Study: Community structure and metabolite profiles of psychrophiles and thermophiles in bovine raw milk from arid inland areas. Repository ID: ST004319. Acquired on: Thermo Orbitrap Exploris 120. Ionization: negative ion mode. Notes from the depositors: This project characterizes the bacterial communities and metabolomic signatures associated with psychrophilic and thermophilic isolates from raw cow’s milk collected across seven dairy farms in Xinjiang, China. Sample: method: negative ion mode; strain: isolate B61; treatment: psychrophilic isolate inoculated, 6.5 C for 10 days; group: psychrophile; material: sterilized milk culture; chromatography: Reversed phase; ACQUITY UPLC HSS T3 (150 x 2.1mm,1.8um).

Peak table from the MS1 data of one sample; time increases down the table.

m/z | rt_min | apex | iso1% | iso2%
281.240 | 5.90 | 1.9e4 | - | -
419.211 | 5.90 | 9.2e4 | 27 | -
242.083 | 5.90 | 5.5e4 | - | -
142.929 | 5.90 | 3.4e4 | - | -
312.255 | 5.90 | 2.8e4 | - | -
199.851 | 5.90 | 2.7e4 | - | -
819.317 | 5.91 | 9.1e4 | 70 | 52
397.159 | 5.91 | 8.6e4 | - | -
802.308 | 5.91 | 5.7e4 | 61 | -
513.166 | 5.91 | 4.5e4 | - | -
435.252 | 5.91 | 4.4e4 | - | -
527.291 | 5.91 | 3.7e4 | - | -
544.281 | 5.91 | 2.9e4 | - | -
375.258 | 5.91 | 2.8e4 | - | -
419.051 | 5.91 | 2.3e4 | - | -
565.315 | 5.91 | 2.3e4 | - | -
196.853 | 5.91 | 2.1e4 | - | -
617.359 | 5.91 | 1.7e5 | 37 | -
407.188 | 5.91 | 1.1e5 | 30 | -
749.453 | 5.91 | 4.9e4 | - | -
399.156 | 5.91 | 4.2e4 | - | -
278.221 | 5.91 | 3.3e4 | - | -
329.110 | 5.91 | 3.3e4 | - | -
647.040 | 5.91 | 3.2e4 | - | -
273.892 | 5.91 | 3.1e4 | - | -
155.994 | 5.91 | 3.1e4 | - | -
283.228 | 5.91 | 3.1e4 | - | -
857.730 | 5.91 | 2.8e4 | - | -
701.389 | 5.91 | 2.6e4 | - | -
194.856 | 5.91 | 2.4e4 | - | -
112.052 | 5.91 | 2.1e4 | - | -
679.408 | 5.92 | 5.7e4 | - | -
479.118 | 5.92 | 4.6e4 | - | -
756.560 | 5.92 | 2.9e4 | - | -
423.182 | 5.92 | 2.7e4 | - | -
239.078 | 5.92 | 2.7e4 | - | -
593.106 | 5.92 | 2.7e4 | - | -
816.575 | 5.92 | 2.1e4 | - | -
801.307 | 5.92 | 8.3e4 | - | -
506.121 | 5.92 | 2.8e4 | - | -
